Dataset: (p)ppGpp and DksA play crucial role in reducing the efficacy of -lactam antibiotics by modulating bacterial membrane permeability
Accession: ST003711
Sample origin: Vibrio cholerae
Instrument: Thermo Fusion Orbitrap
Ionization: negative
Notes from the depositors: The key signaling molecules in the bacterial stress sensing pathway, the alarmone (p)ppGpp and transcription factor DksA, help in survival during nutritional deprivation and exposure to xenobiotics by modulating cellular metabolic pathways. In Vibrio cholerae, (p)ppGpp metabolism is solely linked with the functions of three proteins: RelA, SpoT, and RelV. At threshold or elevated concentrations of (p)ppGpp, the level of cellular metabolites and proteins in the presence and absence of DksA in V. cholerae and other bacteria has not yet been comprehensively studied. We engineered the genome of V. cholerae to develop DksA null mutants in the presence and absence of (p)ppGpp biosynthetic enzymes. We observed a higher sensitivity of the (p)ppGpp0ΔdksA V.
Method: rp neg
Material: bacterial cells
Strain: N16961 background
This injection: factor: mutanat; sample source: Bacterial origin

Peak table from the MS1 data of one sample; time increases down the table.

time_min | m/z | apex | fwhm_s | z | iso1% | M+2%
2.77 | 303.8964 | 2.8e3 | 9 | - | - | -
2.80 | 207.9187 | 1.9e4 | 358 | - | - | -
2.80 | 91.0138 | 1.1e4 | 11 | - | - | -
2.80 | 168.9489 | 6.1e3 | 126 | - | - | -
2.80 | 155.0098 | 5.0e3 | 14 | - | - | -
2.80 | 264.9346 | 2.9e3 | 21 | - | - | -
2.80 | 574.7599 | 2.9e3 | 28 | - | - | -
2.82 | 146.9233 | 3.0e4 | 127 | - | - | -
2.82 | 134.0471 | 2.7e4 | 27 | - | - | -
2.82 | 297.0859 | 1.4e4 | 12 | - | - | -
2.82 | 361.8724 | 5.4e3 | 53 | - | - | -
2.82 | 118.9325 | 5.2e3 | 67 | - | - | -
2.82 | 392.8464 | 3.5e3 | 18 | - | - | -
2.82 | 186.9340 | 3.4e3 | 28 | - | - | -
2.82 | 102.0276 | 2.7e3 | 16 | - | - | -
2.82 | 398.8869 | 2.2e3 | 16 | - | - | -
2.85 | 239.0674 | 1.3e4 | 12 | - | - | -
2.85 | 153.8998 | 5.4e3 | 124 | - | - | -
2.85 | 456.8788 | 5.2e3 | 19 | - | - | -
2.85 | 357.0032 | 4.5e3 | 9 | - | - | -
2.85 | 273.9456 | 3.6e3 | 18 | - | - | -
2.85 | 671.1682 | 3.1e3 | 25 | - | - | -
2.85 | 179.8418 | 3.1e3 | 23 | - | - | -
2.85 | 410.8127 | 3.0e3 | 7 | - | - | -
2.85 | 437.8315 | 2.8e3 | 18 | - | - | -
2.88 | 279.0600 | 1.9e4 | 14 | - | - | -
2.88 | 342.0557 | 7.6e3 | 14 | - | - | -
2.88 | 156.8947 | 5.1e3 | 64 | - | - | -
2.88 | 365.8493 | 4.2e3 | 16 | - | - | -
2.91 | 102.0195 | 2.5e4 | 41 | - | - | -
2.91 | 355.9950 | 7.1e3 | 11 | - | - | -
2.91 | 347.0475 | 7.1e3 | 12 | - | - | -
2.91 | 193.0353 | 4.6e3 | 97 | - | - | -
2.91 | 162.9398 | 3.0e3 | 23 | - | - | -
2.91 | 92.0097 | 2.9e3 | 21 | - | - | -
2.94 | 103.0399 | 2.6e4 | 12 | - | - | -
2.94 | 325.0655 | 1.6e4 | 14 | - | - | -
2.94 | 91.0143 | 1.5e4 | 51 | - | - | -
2.94 | 365.8838 | 7.2e3 | 65 | - | - | -
2.94 | 218.0283 | 5.2e3 | 7 | - | - | -
2.94 | 186.9295 | 5.0e3 | 97 | - | - | -
2.94 | 247.8849 | 3.7e3 | 53 | - | - | -
2.94 | 160.8437 | 3.0e3 | 18 | - | - | -
2.97 | 201.0381 | 1.5e4 | 9 | - | - | -
2.97 | 173.5506 | 6.2e3 | 16 | - | - | -
2.97 | 194.8557 | 3.8e3 | 64 | - | - | -
3.00 | 134.0471 | 2.8e4 | 14 | - | - | -
3.00 | 209.9491 | 1.4e4 | 163 | - | - | -
3.00 | 215.8869 | 1.3e4 | 9 | - | - | -
3.00 | 162.9823 | 1.3e4 | 11 | - | - | -
3.00 | 205.0354 | 1.2e4 | 12 | - | - | -
3.00 | 217.8840 | 1.1e4 | 14 | - | - | -
3.00 | 225.9157 | 1.1e4 | 11 | - | - | -
3.00 | 263.8896 | 1.0e4 | 7 | - | - | -
3.00 | 235.9446 | 8.4e3 | 7 | - | - | -
3.00 | 118.9924 | 7.3e3 | 12 | - | - | -
3.00 | 313.8720 | 6.7e3 | 7 | - | - | -
3.00 | 311.8751 | 5.1e3 | 7 | - | - | -
3.00 | 343.9062 | 3.9e3 | 92 | - | - | -
3.00 | 291.8651 | 3.2e3 | 19 | - | - | -
3.00 | 314.8520 | 2.7e3 | 16 | - | - | -
3.03 | 252.9968 | 1.8e4 | 9 | - | - | -
3.03 | 261.8925 | 1.7e4 | 9 | - | - | -
3.03 | 253.8608 | 1.1e4 | 9 | - | - | -
3.03 | 664.0566 | 9.9e3 | 23 | 1 | 47 | -
3.03 | 281.9502 | 9.8e3 | 9 | - | - | -
3.03 | 271.9212 | 9.3e3 | 7 | - | - | -
3.03 | 251.8636 | 8.7e3 | 7 | - | - | -
3.03 | 94.9249 | 4.8e3 | 55 | - | - | -
3.03 | 329.8387 | 3.9e3 | 14 | - | - | -
3.03 | 141.0191 | 3.8e3 | 57 | - | - | -
3.03 | 179.0350 | 2.9e3 | 28 | - | - | -
3.06 | 655.1093 | 1.4e4 | 21 | - | - | -
3.06 | 228.0515 | 1.1e4 | 12 | - | - | -
3.06 | 677.0910 | 5.8e3 | 23 | - | - | -
3.06 | 159.8867 | 4.4e3 | 25 | - | - | -
3.06 | 357.8731 | 4.3e3 | 96 | - | - | -
3.06 | 732.0437 | 4.0e3 | 19 | - | - | -
3.06 | 162.0420 | 4.0e3 | 11 | - | - | -
3.09 | 268.0440 | 5.2e3 | 11 | - | - | -
3.09 | 209.9354 | 4.7e3 | 99 | - | - | -
3.09 | 244.9856 | 4.7e3 | 74 | - | - | -
3.12 | 670.1650 | 1.3e4 | 25 | - | - | -
3.12 | 488.8288 | 7.1e3 | 97 | - | - | -
3.12 | 387.8759 | 3.5e3 | 37 | - | - | -
3.12 | 316.8747 | 3.3e3 | 35 | - | - | -
3.12 | 324.8461 | 3.2e3 | 12 | - | - | -
3.12 | 257.9548 | 3.2e3 | 34 | - | - | -
3.12 | 158.8930 | 2.9e3 | 21 | - | - | -
3.12 | 337.8880 | 2.8e3 | 18 | - | - | -
3.15 | 218.0671 | 7.5e3 | 11 | - | - | -
3.15 | 136.8629 | 6.7e3 | 16 | - | - | -
3.15 | 433.8369 | 4.9e3 | 83 | - | - | -
3.15 | 188.8876 | 3.7e3 | 12 | - | - | -
3.15 | 292.8701 | 3.3e3 | 19 | - | - | -
3.15 | 443.8310 | 3.2e3 | 62 | - | - | -
3.15 | 301.9184 | 2.7e3 | 42 | - | - | -
3.18 | 218.0493 | 1.0e4 | 9 | - | - | -
3.18 | 163.8468 | 9.2e3 | 99 | - | - | -
3.18 | 169.8336 | 6.9e3 | 51 | - | - | -
3.18 | 164.0577 | 6.4e3 | 7 | - | - | -
3.18 | 375.8438 | 5.9e3 | 60 | - | - | -
3.18 | 220.8452 | 4.6e3 | 50 | - | - | -
3.18 | 282.8802 | 4.2e3 | 71 | - | - | -
3.21 | 353.8962 | 1.7e4 | 168 | - | - | -
3.21 | 180.8996 | 1.4e4 | 198 | - | - | -
3.21 | 146.9311 | 5.3e3 | 30 | - | - | -
3.21 | 263.9555 | 5.2e3 | 115 | - | - | -
3.21 | 235.9605 | 3.9e3 | 18 | - | - | -
3.21 | 246.9654 | 3.9e3 | 39 | - | - | -
3.21 | 385.8679 | 3.8e3 | 16 | - | - | -
3.21 | 558.0650 | 3.7e3 | 27 | - | - | -
3.21 | 139.0035 | 2.5e3 | 21 | - | - | -
3.21 | 287.9056 | 2.4e3 | 18 | - | - | -
3.24 | 90.7736 | 5.8e3 | 32 | - | - | -
3.24 | 143.8650 | 4.4e3 | 113 | - | - | -
3.24 | 273.9455 | 3.3e3 | 19 | - | - | -
3.24 | 336.8905 | 2.8e3 | 16 | - | - | -
3.27 | 134.0471 | 3.0e4 | 9 | - | - | -
3.27 | 123.0086 | 8.8e3 | 315 | - | - | -
3.27 | 325.9012 | 8.2e3 | 127 | - | - | -
3.27 | 262.9119 | 5.0e3 | 96 | - | - | -
3.27 | 261.8134 | 4.8e3 | 60 | - | - | -
3.27 | 250.9211 | 4.2e3 | 44 | - | - | -
3.27 | 369.8439 | 3.6e3 | 30 | - | - | -
3.27 | 247.9237 | 3.5e3 | 28 | - | - | -
3.27 | 297.8619 | 3.4e3 | 23 | - | - | -
3.27 | 90.9526 | 3.3e3 | 30 | - | - | -
3.27 | 327.8774 | 3.3e3 | 16 | - | - | -
3.27 | 247.8926 | 3.3e3 | 23 | - | - | -
3.27 | 438.8741 | 3.0e3 | 19 | - | - | -
3.27 | 509.7961 | 3.0e3 | 28 | - | - | -
3.27 | 368.8901 | 2.9e3 | 23 | - | - | -
3.27 | 95.0249 | 2.6e3 | 19 | - | - | -
3.30 | 160.8424 | 3.1e4 | 11 | - | - | -
3.30 | 334.8803 | 4.3e3 | 83 | - | - | -
3.30 | 511.7924 | 4.3e3 | 55 | - | - | -
3.30 | 74.0246 | 3.9e3 | 18 | - | - | -
3.30 | 475.8376 | 3.6e3 | 19 | - | - | -
3.30 | 165.9291 | 3.4e3 | 23 | - | - | -
3.30 | 165.8439 | 3.3e3 | 11 | - | - | -
3.30 | 410.8127 | 2.8e3 | 25 | - | - | -
3.30 | 313.9379 | 2.7e3 | 30 | - | - | -
3.30 | 112.0231 | 2.2e3 | 14 | - | - | -
3.33 | 90.9931 | 1.2e4 | 18 | - | - | -
3.33 | 88.0038 | 1.2e4 | 471 | - | - | -
3.33 | 171.1026 | 5.5e3 | 96 | - | - | -
3.33 | 369.8611 | 3.2e3 | 12 | - | - | -
3.33 | 359.8712 | 3.1e3 | 35 | - | - | -
3.33 | 125.0355 | 2.9e3 | 12 | - | - | -
3.33 | 309.8703 | 2.7e3 | 18 | - | - | -
3.33 | 322.8868 | 2.6e3 | 21 | - | - | -
3.36 | 292.9090 | 1.0e4 | 101 | - | - | -
3.36 | 324.8810 | 7.7e3 | 117 | - | - | -
3.36 | 286.9084 | 5.5e3 | 124 | - | - | -
3.36 | 191.9299 | 3.8e3 | 55 | - | - | -
3.36 | 574.7598 | 3.8e3 | 19 | - | - | -
3.36 | 377.0056 | 3.7e3 | 18 | - | - | -
3.36 | 303.8962 | 3.7e3 | 27 | - | - | -
3.36 | 163.9134 | 3.5e3 | 21 | - | - | -
3.36 | 341.9329 | 3.3e3 | 19 | - | - | -
3.39 | 91.0115 | 1.2e4 | 73 | - | - | -
3.39 | 136.8630 | 8.9e3 | 21 | - | - | -
3.39 | 320.9039 | 7.7e3 | 133 | - | - | -
3.39 | 90.9949 | 7.5e3 | 46 | - | - | -
3.39 | 297.9008 | 6.6e3 | 34 | - | - | -
3.39 | 213.0381 | 5.0e3 | 7 | - | - | -
3.39 | 266.8509 | 4.0e3 | 87 | - | - | -
3.39 | 155.0712 | 3.9e3 | 103 | - | - | -
3.39 | 136.8943 | 2.9e3 | 27 | - | - | -
3.39 | 384.8625 | 2.9e3 | 19 | - | - | -
3.39 | 363.8931 | 2.8e3 | 16 | - | - | -
3.41 | 439.8887 | 9.0e3 | 104 | - | - | -
3.41 | 157.8629 | 4.9e3 | 83 | - | - | -
3.41 | 199.0976 | 4.5e3 | 71 | - | - | -
3.41 | 94.9948 | 4.0e3 | 76 | - | - | -
3.41 | 304.8697 | 2.6e3 | 18 | - | - | -
3.44 | 213.0041 | 1.6e4 | 14 | - | - | -
3.44 | 90.9926 | 1.3e4 | 14 | - | - | -
3.44 | 403.8787 | 5.6e3 | 216 | - | - | -
3.44 | 556.8166 | 4.1e3 | 44 | - | - | -
3.44 | 179.8418 | 3.4e3 | 28 | - | - | -
3.44 | 206.9217 | 3.3e3 | 18 | - | - | -
3.44 | 232.9445 | 3.2e3 | 12 | - | - | -
3.47 | 371.9012 | 2.7e4 | 266 | - | - | -
3.47 | 127.0148 | 1.9e4 | 418 | - | - | -
3.47 | 119.9074 | 8.7e3 | 58 | - | - | -
3.47 | 463.8962 | 4.1e3 | 19 | - | - | -
3.47 | 185.1183 | 3.5e3 | 25 | - | - | -
3.47 | 246.9653 | 3.5e3 | 9 | - | - | -
3.47 | 324.8463 | 3.2e3 | 12 | - | - | -
3.50 | 246.8645 | 5.5e3 | 90 | - | - | -
3.50 | 171.8317 | 4.4e3 | 27 | - | - | -
3.50 | 360.8576 | 3.7e3 | 7 | - | - | -
3.53 | 157.0117 | 1.3e4 | 53 | - | - | -
3.53 | 91.2349 | 8.6e3 | 16 | - | - | -
3.53 | 343.8673 | 5.5e3 | 92 | - | - | -
3.53 | 94.9248 | 4.9e3 | 18 | - | - | -
3.53 | 263.8558 | 4.4e3 | 55 | - | - | -
3.53 | 160.8926 | 4.3e3 | 106 | - | - | -
